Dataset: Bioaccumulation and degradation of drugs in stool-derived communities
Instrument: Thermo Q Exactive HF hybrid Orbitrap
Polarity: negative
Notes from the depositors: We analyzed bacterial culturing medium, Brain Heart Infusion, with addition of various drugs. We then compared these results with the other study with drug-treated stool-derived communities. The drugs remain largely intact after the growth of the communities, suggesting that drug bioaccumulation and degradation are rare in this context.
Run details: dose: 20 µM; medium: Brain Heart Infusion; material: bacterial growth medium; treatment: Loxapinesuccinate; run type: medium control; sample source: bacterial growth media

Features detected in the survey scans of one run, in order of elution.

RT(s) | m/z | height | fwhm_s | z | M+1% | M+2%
20 | 173.926 | 8.8e5 | 2 | - | - | -
20 | 187.941 | 7.9e5 | 3 | - | - | -
20 | 299.919 | 7.0e5 | 1 | 1 | 12 | -
20 | 232.931 | 3.6e5 | 3 | 1 | 19 | -
20 | 362.876 | 3.3e5 | 2 | 1 | 26 | -
20 | 146.965 | 3.3e5 | 1 | - | - | -
20 | 163.897 | 3.2e5 | 1 | - | - | -
20 | 129.936 | 2.8e5 | 2 | - | - | -
20 | 218.929 | 2.6e5 | 1 | - | - | -
20 | 221.903 | 2.6e5 | 1 | - | - | -
20 | 150.941 | 2.5e5 | 1 | - | - | -
20 | 265.851 | 2.3e5 | 1 | - | - | -
20 | 229.937 | 2.0e5 | 2 | - | - | -
20 | 140.912 | 1.7e5 | 1 | - | - | -
20 | 119.907 | 1.4e5 | 1 | - | - | -
21 | 257.035 | 1.5e6 | 2 | 1 | 8 | 15
21 | 144.923 | 7.6e5 | 5 | - | - | -
21 | 231.033 | 3.5e5 | 2 | - | - | -
21 | 258.916 | 3.3e5 | 8 | - | - | -
21 | 240.911 | 2.6e5 | 3 | - | - | -
21 | 215.033 | 1.8e5 | 4 | - | - | -
21 | 282.959 | 2.9e5 | 3 | - | - | -
21 | 140.985 | 1.8e5 | 3 | - | - | -
21 | 180.973 | 1.6e5 | 5 | - | - | -
22 | 128.035 | 1.5e6 | 3 | - | - | -
22 | 203.002 | 7.0e5 | 2 | 1 | 10 | -
22 | 135.970 | 2.7e5 | 3 | - | - | -
22 | 587.383 | 2.7e5 | 2 | - | - | -
22 | 188.986 | 2.5e5 | 2 | - | - | -
22 | 326.904 | 1.3e5 | 4 | - | - | -
22 | 180.899 | 2.6e5 | 3 | - | - | -
22 | 102.956 | 1.5e5 | 4 | - | - | -
22 | 233.155 | 4.0e5 | 2 | 1 | 12 | -
22 | 180.030 | 2.8e5 | 2 | - | - | -
22 | 220.147 | 2.4e5 | 2 | - | - | -
22 | 250.145 | 2.2e5 | 2 | - | - | -
23 | 365.216 | 3.4e5 | 2 | - | - | -
23 | 567.392 | 5.0e5 | 2 | 1 | 32 | -
23 | 239.129 | 3.5e5 | 2 | - | - | -
23 | 381.211 | 2.1e5 | 2 | - | - | -
24 | 547.017 | 4.6e5 | 2 | - | - | -
24 | 545.019 | 2.5e5 | 2 | - | - | -
24 | 498.230 | 1.7e5 | 2 | - | - | -
24 | 403.307 | 1.4e6 | 2 | 1 | 23 | -
24 | 375.276 | 1.4e6 | 2 | 1 | 25 | -
24 | 118.050 | 6.7e5 | 12 | - | - | -
24 | 365.247 | 6.1e5 | 2 | - | - | -
24 | 387.115 | 5.4e5 | 3 | 1 | 16 | -
24 | 104.034 | 5.3e5 | 6 | - | - | -
24 | 179.056 | 4.6e5 | 6 | - | - | -
24 | 173.104 | 4.2e5 | 9 | - | - | -
24 | 141.045 | 3.5e5 | 2 | - | - | -
24 | 196.007 | 3.4e5 | 2 | - | - | -
24 | 119.034 | 3.4e5 | 3 | - | - | -
24 | 470.198 | 1.8e5 | 2 | - | - | -
24 | 367.244 | 1.7e5 | 2 | - | - | -
25 | 61.987 | 1.4e6 | 7 | - | - | -
25 | 150.019 | 1.2e6 | 2 | - | - | -
25 | 194.118 | 7.6e5 | 1 | - | - | -
25 | 186.056 | 3.3e5 | 2 | - | - | -
25 | 309.171 | 2.9e5 | 1 | - | - | -
25 | 96.959 | 2.2e5 | 22 | - | - | -
25 | 128.959 | 1.9e5 | 6 | - | - | -
25 | 202.051 | 1.6e5 | 3 | - | - | -
25 | 172.040 | 1.5e6 | 2 | - | - | -
25 | 180.066 | 1.4e6 | 2 | - | - | -
25 | 214.087 | 9.9e5 | 1 | - | - | -
25 | 135.044 | 7.8e5 | 1 | - | - | -
25 | 184.134 | 7.6e5 | 2 | - | - | -
25 | 198.150 | 7.6e5 | 1 | - | - | -
25 | 293.176 | 6.6e5 | 2 | - | - | -
25 | 166.087 | 5.2e5 | 1 | - | - | -
25 | 273.017 | 4.4e5 | 3 | - | - | -
25 | 341.208 | 3.2e5 | 2 | - | - | -
25 | 287.033 | 2.4e5 | 3 | - | - | -
25 | 367.231 | 2.3e5 | 2 | - | - | -
25 | 206.082 | 1.9e5 | 3 | - | - | -
25 | 319.039 | 1.7e5 | 4 | - | - | -
25 | 257.006 | 1.6e5 | 6 | - | - | -
25 | 160.040 | 1.4e5 | 6 | - | - | -
25 | 204.066 | 1.6e6 | 2 | - | - | -
25 | 149.024 | 1.3e6 | 2 | - | - | -
25 | 164.035 | 1.2e6 | 2 | - | - | -
25 | 123.008 | 1.0e6 | 4 | - | - | -
25 | 181.050 | 9.7e5 | 2 | - | - | -
25 | 277.184 | 8.1e5 | 2 | 1 | 14 | -
25 | 299.161 | 8.0e5 | 2 | - | - | -
25 | 215.038 | 7.9e5 | 2 | - | - | -
25 | 241.010 | 7.8e5 | 2 | - | - | -
25 | 223.020 | 7.5e5 | 2 | - | - | -
25 | 209.004 | 7.4e5 | 2 | - | - | -
25 | 214.108 | 6.6e5 | 2 | - | - | -
25 | 313.177 | 6.5e5 | 2 | - | - | -
25 | 109.029 | 6.5e5 | 2 | - | - | -
25 | 191.013 | 6.4e5 | 2 | - | - | -
25 | 276.124 | 6.4e5 | 2 | - | - | -
25 | 459.281 | 6.1e5 | 2 | - | - | -
25 | 151.022 | 5.9e5 | 2 | - | - | -
25 | 214.145 | 5.3e5 | 2 | - | - | -
25 | 255.026 | 4.4e5 | 2 | - | - | -
25 | 431.184 | 4.3e5 | 2 | - | - | -
25 | 205.029 | 4.3e5 | 2 | - | - | -
25 | 262.145 | 4.2e5 | 1 | - | - | -
25 | 132.029 | 4.0e5 | 9 | - | - | -
25 | 259.001 | 3.0e5 | 4 | - | - | -
25 | 226.995 | 2.9e5 | 2 | - | - | -
25 | 173.093 | 2.8e5 | 2 | - | - | -
25 | 315.027 | 2.7e5 | 2 | - | - | -
25 | 291.008 | 2.6e5 | 6 | - | - | -
25 | 206.064 | 2.6e5 | 1 | - | - | -
25 | 251.015 | 2.5e5 | 2 | - | - | -
25 | 305.023 | 2.4e5 | 5 | - | - | -
25 | 173.023 | 2.4e5 | 2 | - | - | -
25 | 141.016 | 2.4e5 | 1 | - | - | -
25 | 237.036 | 2.3e5 | 3 | - | - | -
25 | 283.076 | 2.2e5 | 2 | - | - | -
25 | 313.032 | 2.2e5 | 3 | - | - | -
25 | 301.012 | 2.2e5 | 3 | - | - | -
25 | 283.021 | 2.2e5 | 3 | - | - | -
25 | 331.022 | 2.1e5 | 2 | - | - | -
25 | 219.008 | 2.0e5 | 2 | - | - | -
25 | 248.961 | 2.0e5 | 7 | - | - | -
25 | 221.024 | 1.9e5 | 2 | - | - | -
25 | 289.012 | 1.9e5 | 9 | - | - | -
25 | 333.018 | 1.9e5 | 4 | - | - | -
25 | 351.009 | 1.9e5 | 4 | - | - | -
25 | 237.124 | 1.8e5 | 2 | - | - | -
25 | 135.006 | 1.8e5 | 2 | - | - | -
25 | 236.999 | 1.8e5 | 3 | - | - | -
25 | 268.130 | 1.7e5 | 2 | - | - | -
25 | 269.006 | 1.7e5 | 3 | - | - | -
25 | 267.010 | 1.5e5 | 3 | - | - | -
25 | 224.999 | 1.5e5 | 2 | - | - | -
25 | 351.028 | 1.5e5 | 3 | - | - | -
25 | 235.003 | 1.4e5 | 2 | - | - | -
25 | 253.030 | 1.4e5 | 2 | - | - | -
25 | 345.038 | 1.4e5 | 2 | - | - | -
25 | 303.028 | 1.4e5 | 4 | - | - | -
26 | 144.991 | 1.2e6 | 2 | - | - | -
26 | 174.056 | 1.0e6 | 2 | - | - | -
26 | 153.022 | 1.0e6 | 2 | - | - | -
26 | 186.040 | 1.0e6 | 2 | - | - | -
26 | 226.018 | 9.8e5 | 2 | - | - | -
26 | 217.018 | 9.3e5 | 2 | - | - | -
26 | 176.998 | 8.9e5 | 2 | - | - | -
26 | 191.019 | 8.9e5 | 3 | - | - | -
26 | 249.985 | 8.4e5 | 2 | - | - | -
26 | 428.186 | 8.2e5 | 2 | 1 | 23 | -
26 | 224.935 | 7.6e5 | 2 | - | - | -
26 | 153.019 | 7.0e5 | 2 | - | - | -
26 | 291.200 | 7.0e5 | 2 | 1 | 18 | -
26 | 172.991 | 6.8e5 | 2 | - | - | -
26 | 135.970 | 6.1e5 | 2 | - | - | -
26 | 201.022 | 5.8e5 | 2 | - | - | -
26 | 92.995 | 5.7e5 | 2 | - | - | -
26 | 128.996 | 5.6e5 | 2 | - | - | -
26 | 235.926 | 5.2e5 | 2 | - | - | -
26 | 354.240 | 4.7e5 | 2 | - | - | -
26 | 179.034 | 4.7e5 | 3 | - | - | -
26 | 249.153 | 4.7e5 | 2 | - | - | -
26 | 159.924 | 4.5e5 | 2 | - | - | -
26 | 266.964 | 4.4e5 | 2 | - | - | -
26 | 305.216 | 4.4e5 | 2 | - | - | -
26 | 230.013 | 4.1e5 | 2 | - | - | -
26 | 329.234 | 4.1e5 | 2 | - | - | -
26 | 188.071 | 4.0e5 | 3 | - | - | -
26 | 299.919 | 3.9e5 | 2 | - | - | -
26 | 311.169 | 3.1e5 | 3 | - | - | -
26 | 239.997 | 3.0e5 | 2 | - | - | -
26 | 309.044 | 2.9e5 | 2 | - | - | -
26 | 299.016 | 2.9e5 | 2 | - | - | -
26 | 212.002 | 2.9e5 | 2 | - | - | -
26 | 179.001 | 2.6e5 | 2 | - | - | -
26 | 188.002 | 2.5e5 | 2 | - | - | -
26 | 239.015 | 2.5e5 | 3 | - | - | -
26 | 231.033 | 2.3e5 | 2 | - | - | -
26 | 363.029 | 2.3e5 | 3 | - | - | -
26 | 325.185 | 2.2e5 | 4 | - | - | -
26 | 207.008 | 2.1e5 | 2 | - | - | -
26 | 171.066 | 2.1e5 | 8 | - | - | -
26 | 175.002 | 2.1e5 | 2 | - | - | -
26 | 249.018 | 2.0e5 | 7 | - | - | -
26 | 317.007 | 2.0e5 | 2 | - | - | -
26 | 271.021 | 2.0e5 | 4 | - | - | -
26 | 281.025 | 1.9e5 | 3 | - | - | -
26 | 293.049 | 1.9e5 | 2 | - | - | -
26 | 214.050 | 1.8e5 | 4 | - | - | -
26 | 247.120 | 1.7e5 | 2 | - | - | -
26 | 319.002 | 1.7e5 | 3 | - | - | -
26 | 349.013 | 1.7e5 | 3 | - | - | -
26 | 340.167 | 1.6e5 | 3 | - | - | -
26 | 165.066 | 1.6e5 | 4 | - | - | -
26 | 381.019 | 1.6e5 | 2 | - | - | -
26 | 152.996 | 1.6e5 | 3 | - | - | -
26 | 114.989 | 1.5e5 | 2 | - | - | -
26 | 353.024 | 1.5e5 | 5 | - | - | -
26 | 265.031 | 1.5e5 | 2 | - | - | -
26 | 319.231 | 1.4e5 | 3 | - | - | -
26 | 339.200 | 1.4e5 | 3 | - | - | -
26 | 142.996 | 1.4e5 | 5 | - | - | -
26 | 183.848 | 1.0e6 | 2 | - | - | -
26 | 213.070 | 9.4e5 | 4 | - | - | -
26 | 175.061 | 9.1e5 | 3 | - | - | -
26 | 185.845 | 5.7e5 | 2 | - | - | -
26 | 102.948 | 5.2e5 | 9 | - | - | -
26 | 336.859 | 3.3e5 | 3 | - | - | -
26 | 167.046 | 3.3e5 | 2 | - | - | -
26 | 252.948 | 3.0e5 | 2 | - | - | -
26 | 144.943 | 1.7e5 | 8 | - | - | -
27 | 128.948 | 9.1e5 | 2 | - | - | -
27 | 189.858 | 6.5e5 | 3 | - | - | -
27 | 232.931 | 2.8e5 | 10 | - | - | -
27 | 256.130 | 2.6e5 | 3 | - | - | -
27 | 362.876 | 2.4e5 | 4 | - | - | -
27 | 170.870 | 1.8e5 | 4 | - | - | -
27 | 99.925 | 1.6e5 | 5 | - | - | -
27 | 129.038 | 1.6e5 | 12 | - | - | -
27 | 139.006 | 1.5e5 | 2 | - | - | -
27 | 268.109 | 1.5e5 | 2 | - | - | -
27 | 404.105 | 1.4e5 | 3 | - | - | -
27 | 437.292 | 1.4e5 | 2 | - | - | -
27 | 80.964 | 1.3e5 | 2 | - | - | -
27 | 160.841 | 1.5e6 | 4 | - | - | -
27 | 162.839 | 1.4e6 | 4 | - | - | -
27 | 115.920 | 1.3e6 | 8 | - | - | -
27 | 94.994 | 1.1e6 | 4 | - | - | -
27 | 100.933 | 1.0e6 | 8 | - | - | -
27 | 187.861 | 9.0e5 | 3 | - | - | -
27 | 130.943 | 7.7e5 | 3 | - | - | -
27 | 242.013 | 6.3e5 | 4 | - | - | -
27 | 187.941 | 5.9e5 | 11 | - | - | -
27 | 257.819 | 4.9e5 | 2 | - | - | -
27 | 255.822 | 4.6e5 | 3 | - | - | -
27 | 164.836 | 4.5e5 | 4 | - | - | -
27 | 129.019 | 3.7e5 | 3 | - | - | -
27 | 173.926 | 3.7e5 | 3 | - | - | -
27 | 180.899 | 2.9e5 | 3 | - | - | -
27 | 151.051 | 2.7e5 | 4 | - | - | -
27 | 197.808 | 2.0e5 | 2 | - | - | -
27 | 248.922 | 2.0e5 | 3 | - | - | -
27 | 136.909 | 1.7e5 | 3 | - | - | -
27 | 259.816 | 1.7e5 | 3 | - | - | -
27 | 277.062 | 1.6e5 | 3 | - | - | -
27 | 229.937 | 1.6e5 | 11 | - | - | -
27 | 377.086 | 1.6e5 | 3 | - | - | -
27 | 195.810 | 1.4e5 | 2 | - | - | -
28 | 167.931 | 2.9e5 | 3 | - | - | -
28 | 128.959 | 2.4e5 | 3 | - | - | -
28 | 225.061 | 2.3e5 | 10 | - | - | -
28 | 119.946 | 1.9e5 | 3 | - | - | -
28 | 102.956 | 1.8e5 | 3 | - | - | -
28 | 204.027 | 1.7e5 | 4 | - | - | -
28 | 193.090 | 1.4e6 | 3 | 1 | 8 | 7
28 | 116.928 | 1.4e6 | 5 | - | - | -
28 | 214.087 | 1.2e6 | 2 | 1 | 15 | -
28 | 215.033 | 4.1e5 | 5 | - | - | -
28 | 140.985 | 2.5e5 | 4 | - | - | -
28 | 82.940 | 1.5e5 | 8 | - | - | -
28 | 231.089 | 1.3e6 | 6 | 1 | 12 | -
28 | 208.098 | 1.2e6 | 2 | - | - | -
28 | 184.134 | 9.0e5 | 2 | - | - | -
28 | 101.023 | 7.6e5 | 1 | 1 | 11 | -
28 | 189.040 | 5.9e5 | 4 | - | - | -
28 | 222.113 | 5.4e5 | 3 | - | - | -
28 | 198.059 | 3.3e5 | 2 | - | - | -
28 | 256.192 | 3.1e5 | 2 | - | - | -
28 | 154.050 | 2.7e5 | 6 | - | - | -
28 | 210.113 | 2.0e5 | 5 | - | - | -
28 | 117.928 | 1.8e5 | 3 | - | - | -
28 | 217.030 | 1.5e5 | 4 | - | - | -
28 | 218.978 | 1.4e5 | 3 | - | - | -
28 | 82.968 | 1.4e5 | 5 | - | - | -
29 | 313.177 | 1.0e6 | 3 | - | - | -
29 | 173.081 | 9.5e5 | 2 | - | - | -
29 | 172.080 | 9.0e5 | 2 | - | - | -
29 | 276.124 | 7.7e5 | 2 | - | - | -
29 | 112.040 | 3.9e5 | 2 | - | - | -
29 | 262.109 | 3.8e5 | 3 | - | - | -
29 | 194.082 | 3.7e5 | 3 | - | - | -
29 | 274.109 | 1.8e5 | 8 | - | - | -
29 | 284.114 | 1.4e5 | 2 | - | - | -
29 | 159.102 | 1.2e6 | 3 | 1 | 8 | -
29 | 138.055 | 1.1e6 | 3 | - | - | -
29 | 228.160 | 8.5e5 | 2 | - | - | -
29 | 260.096 | 5.2e5 | 3 | - | - | -
29 | 158.064 | 3.3e5 | 2 | - | - | -
29 | 170.118 | 3.2e5 | 3 | - | - | -
29 | 256.098 | 2.7e5 | 3 | - | - | -
29 | 325.966 | 2.7e5 | 3 | - | - | -
29 | 285.071 | 2.4e5 | 3 | - | - | -
29 | 251.140 | 1.9e5 | 3 | - | - | -
29 | 169.050 | 1.7e5 | 3 | - | - | -
29 | 327.963 | 1.6e5 | 2 | - | - | -
29 | 352.225 | 1.4e5 | 2 | - | - | -
30 | 214.145 | 1.4e6 | 3 | 1 | 10 | -
30 | 268.080 | 1.1e6 | 3 | 1 | 15 | -
30 | 401.193 | 9.7e5 | 2 | 1 | 19 | -
30 | 131.070 | 9.2e5 | 2 | - | - | -
30 | 226.108 | 9.0e5 | 3 | 1 | 12 | -
30 | 115.039 | 5.2e5 | 3 | - | - | -
30 | 300.018 | 3.6e5 | 3 | - | - | -
30 | 242.082 | 3.0e5 | 3 | - | - | -
30 | 258.052 | 2.8e5 | 3 | - | - | -
30 | 206.064 | 2.8e5 | 2 | - | - | -
30 | 380.157 | 2.5e5 | 3 | - | - | -
30 | 325.176 | 2.3e5 | 3 | - | - | -
30 | 186.040 | 2.2e5 | 3 | - | - | -
30 | 157.086 | 1.9e5 | 3 | - | - | -
30 | 323.014 | 1.9e5 | 7 | - | - | -
30 | 335.138 | 1.7e5 | 2 | - | - | -
30 | 369.167 | 1.7e5 | 2 | - | - | -
30 | 353.101 | 1.6e5 | 3 | - | - | -
30 | 306.036 | 1.6e5 | 3 | - | - | -
30 | 355.020 | 1.5e5 | 14 | - | - | -
30 | 309.182 | 1.4e5 | 6 | - | - | -
30 | 239.140 | 1.4e6 | 4 | 1 | 12 | -
30 | 116.071 | 1.2e6 | 32 | - | - | -
30 | 212.093 | 7.2e5 | 4 | - | - | -
30 | 341.021 | 6.0e5 | 3 | - | - | -
30 | 145.086 | 5.5e5 | 3 | - | - | -
30 | 128.107 | 5.5e5 | 3 | - | - | -
30 | 283.076 | 4.9e5 | 3 | - | - | -
30 | 248.093 | 3.8e5 | 3 | - | - | -
30 | 182.118 | 3.5e5 | 3 | - | - | -
30 | 387.178 | 3.3e5 | 3 | - | - | -
30 | 130.032 | 3.2e5 | 4 | - | - | -
30 | 168.102 | 3.0e5 | 5 | - | - | -
30 | 332.135 | 2.4e5 | 3 | - | - | -
30 | 423.176 | 2.4e5 | 3 | - | - | -
30 | 500.262 | 2.3e5 | 2 | - | - | -
30 | 305.023 | 2.3e5 | 4 | - | - | -
30 | 137.035 | 2.1e5 | 9 | - | - | -
30 | 194.045 | 2.0e5 | 9 | - | - | -
30 | 237.124 | 1.9e5 | 5 | - | - | -
30 | 347.161 | 1.8e5 | 3 | - | - | -
30 | 201.090 | 1.8e5 | 3 | - | - | -
30 | 266.140 | 1.7e5 | 2 | - | - | -
30 | 302.065 | 1.4e5 | 2 | - | - | -
30 | 295.015 | 1.4e5 | 3 | - | - | -
30 | 211.108 | 1.4e5 | 5 | - | - | -
30 | 336.068 | 1.4e5 | 2 | - | - | -
31 | 401.230 | 9.1e5 | 3 | - | - | -
31 | 262.145 | 9.0e5 | 3 | 1 | 18 | -
31 | 269.060 | 2.6e5 | 3 | - | - | -
31 | 236.105 | 2.3e5 | 3 | - | - | -
31 | 179.001 | 1.5e5 | 3 | - | - | -
31 | 226.054 | 1.4e5 | 5 | - | - | -
31 | 98.024 | 1.5e6 | 2 | - | - | -
31 | 162.055 | 1.1e6 | 7 | - | - | -
31 | 190.087 | 8.6e5 | 5 | - | - | -
31 | 153.022 | 4.7e5 | 2 | - | - | -
31 | 387.214 | 3.8e5 | 3 | - | - | -
31 | 268.117 | 2.3e5 | 3 | - | - | -
31 | 435.214 | 2.3e5 | 2 | - | - | -
31 | 239.997 | 2.3e5 | 2 | - | - | -
31 | 341.135 | 1.9e5 | 3 | - | - | -
31 | 232.065 | 1.4e5 | 4 | - | - | -
31 | 343.049 | 1.4e6 | 2 | - | - | -
31 | 172.061 | 1.1e6 | 3 | - | - | -
31 | 225.124 | 9.9e5 | 5 | - | - | -
31 | 285.146 | 9.8e5 | 5 | 1 | 17 | -
31 | 354.240 | 9.6e5 | 3 | 1 | 18 | -
31 | 197.045 | 9.0e5 | 6 | - | - | -
31 | 255.171 | 7.3e5 | 4 | 1 | 17 | -
31 | 157.050 | 6.4e5 | 3 | - | - | -
31 | 199.058 | 5.1e5 | 3 | - | - | -
31 | 370.068 | 4.9e5 | 2 | - | - | -
31 | 174.059 | 4.8e5 | 7 | - | - | -
31 | 194.996 | 4.8e5 | 2 | - | - | -
31 | 345.046 | 4.2e5 | 2 | - | - | -
31 | 230.996 | 4.1e5 | 3 | - | - | -
31 | 314.122 | 3.4e5 | 2 | - | - | -
31 | 256.119 | 3.3e5 | 2 | - | - | -
31 | 143.034 | 3.2e5 | 4 | - | - | -
31 | 138.019 | 3.0e5 | 7 | - | - | -
31 | 269.114 | 3.0e5 | 7 | - | - | -
31 | 248.129 | 2.9e5 | 3 | - | - | -
31 | 269.187 | 2.9e5 | 4 | - | - | -
31 | 209.004 | 2.9e5 | 10 | - | - | -
31 | 231.160 | 2.6e5 | 3 | - | - | -
31 | 333.146 | 2.3e5 | 2 | - | - | -
31 | 267.135 | 2.3e5 | 6 | - | - | -
31 | 213.993 | 2.2e5 | 3 | - | - | -
31 | 199.097 | 2.2e5 | 2 | - | - | -
31 | 289.156 | 2.0e5 | 7 | - | - | -
31 | 272.114 | 2.0e5 | 5 | - | - | -
31 | 250.120 | 1.8e5 | 4 | - | - | -
31 | 139.039 | 1.6e5 | 4 | - | - | -
31 | 246.117 | 1.6e5 | 3 | - | - | -
31 | 114.092 | 1.5e5 | 5 | - | - | -
31 | 327.005 | 1.5e5 | 4 | - | - | -
31 | 170.045 | 1.5e5 | 4 | - | - | -
31 | 255.135 | 1.4e5 | 5 | - | - | -
31 | 375.006 | 1.4e5 | 3 | - | - | -
31 | 230.140 | 1.4e5 | 4 | - | - | -
32 | 128.948 | 1.0e6 | 2 | - | - | -
32 | 224.093 | 5.6e5 | 6 | - | - | -
32 | 244.098 | 5.5e5 | 4 | - | - | -
32 | 124.040 | 4.5e5 | 8 | - | - | -
32 | 177.040 | 4.4e5 | 5 | - | - | -
